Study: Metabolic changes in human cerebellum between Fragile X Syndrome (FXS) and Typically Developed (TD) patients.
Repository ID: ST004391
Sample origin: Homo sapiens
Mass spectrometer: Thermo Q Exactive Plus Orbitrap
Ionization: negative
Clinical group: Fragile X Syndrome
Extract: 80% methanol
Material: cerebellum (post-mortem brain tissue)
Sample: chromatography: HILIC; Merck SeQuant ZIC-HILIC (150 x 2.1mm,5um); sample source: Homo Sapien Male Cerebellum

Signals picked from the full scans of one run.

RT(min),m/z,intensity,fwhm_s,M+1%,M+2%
1.85,747.520,2.3e4,6,-,-
1.85,932.652,2.2e4,7,-,-
1.85,416.761,5.0e4,8,-,-
1.85,421.227,2.1e4,12,-,-
1.87,834.531,1.8e5,10,-,-
1.87,216.853,1.5e5,16,-,-
1.87,485.283,1.1e5,7,37,8
1.87,906.636,8.8e4,12,68,-
1.87,892.620,5.6e4,12,-,-
1.87,838.558,4.3e4,10,-,-
1.87,392.761,4.2e4,9,65,-
1.87,878.605,4.2e4,12,48,-
1.87,166.040,3.5e4,12,-,-
1.87,902.642,2.9e4,7,-,-
1.87,814.563,2.7e4,10,-,-
1.87,379.753,2.5e4,10,-,-
1.87,267.144,2.5e4,10,-,-
1.87,353.200,2.0e4,13,-,-
1.87,393.769,1.1e5,11,45,-
1.87,309.174,2.9e4,12,-,-
1.89,835.536,1.9e5,10,38,-
1.89,84.008,1.8e5,12,-,-
1.89,786.531,1.5e5,10,49,-
1.89,760.515,8.6e4,10,-,-
1.89,857.520,4.9e4,10,-,-
1.89,883.535,3.1e4,6,-,-
1.89,417.263,2.8e4,9,42,-
1.89,816.577,2.3e4,7,-,-
1.89,299.159,2.2e4,12,-,-
1.89,337.133,2.1e4,6,-,-
1.90,275.169,5.8e4,9,15,-
1.90,309.153,3.3e4,11,-,-
1.90,411.094,3.1e4,12,25,-
1.92,85.998,1.1e5,22,-,-
1.92,809.520,7.1e4,12,67,-
1.92,279.233,6.8e4,10,23,-
1.92,135.894,4.5e4,22,-,-
1.92,301.218,3.6e4,7,-,-
1.92,217.853,3.6e4,18,-,-
1.92,863.567,3.0e4,7,-,-
1.92,149.060,2.8e4,57,-,-
1.92,303.233,2.8e4,9,23,-
1.92,839.562,2.0e4,6,-,-
1.94,107.043,1.9e5,9,-,-
1.94,133.051,1.9e5,9,-,-
1.94,105.045,1.8e5,9,-,-
1.94,147.067,1.8e5,6,-,-
1.94,175.062,1.8e5,9,-,-
1.94,122.035,1.7e5,6,-,-
1.94,162.066,1.6e5,9,-,-
1.94,198.078,1.6e5,9,-,-
1.94,313.079,1.5e5,12,-,-
1.94,189.078,1.3e5,7,-,-
1.94,146.071,1.3e5,6,-,-
1.94,210.078,1.2e5,6,-,-
1.94,172.062,1.2e5,7,-,-
1.94,187.062,1.2e5,6,-,-
1.94,173.082,1.1e5,9,-,-
1.94,124.050,1.1e5,10,-,-
1.94,144.056,1.0e5,9,-,-
1.94,149.046,1.0e5,9,-,-
1.94,202.073,9.6e4,6,-,-
1.94,214.073,9.0e4,6,-,-
1.94,184.062,8.9e4,6,-,-
1.94,173.046,8.5e4,9,-,-
1.94,216.089,8.4e4,7,-,-
1.94,146.035,8.4e4,6,-,-
1.94,161.046,8.3e4,6,-,-
1.94,225.089,7.9e4,3,-,-
1.94,174.066,7.9e4,6,-,-
1.94,228.089,7.8e4,4,-,-
1.94,160.051,7.5e4,9,-,-
1.94,164.046,7.2e4,6,-,-
1.94,165.077,7.1e4,10,-,-
1.94,183.067,6.9e4,7,-,-
1.94,161.082,6.9e4,7,-,-
1.94,190.073,6.9e4,10,-,-
1.94,116.024,6.9e4,7,-,-
1.94,133.040,6.9e4,6,-,-
1.94,203.093,6.5e4,7,-,-
1.94,243.100,6.5e4,4,-,-
1.94,201.077,6.3e4,7,-,-
1.94,230.104,5.9e4,4,-,-
1.94,135.055,5.9e4,7,-,-
1.94,212.094,5.5e4,9,-,-
1.94,191.093,5.4e4,7,-,-
1.94,200.057,5.3e4,6,-,-
1.94,108.055,5.1e4,10,-,-
1.94,119.060,5.0e4,6,-,-
1.94,204.088,4.8e4,10,-,-
1.94,134.071,4.8e4,12,-,-
1.94,166.061,4.8e4,10,-,-
1.94,158.071,4.6e4,6,-,-
1.94,120.019,4.6e4,7,-,-
1.94,239.105,4.3e4,4,-,-
1.94,314.078,4.2e4,9,-,-
1.94,188.093,4.2e4,7,-,-
1.94,223.074,4.1e4,6,-,-
1.94,255.100,4.0e4,9,-,-
1.94,138.030,4.0e4,10,-,-
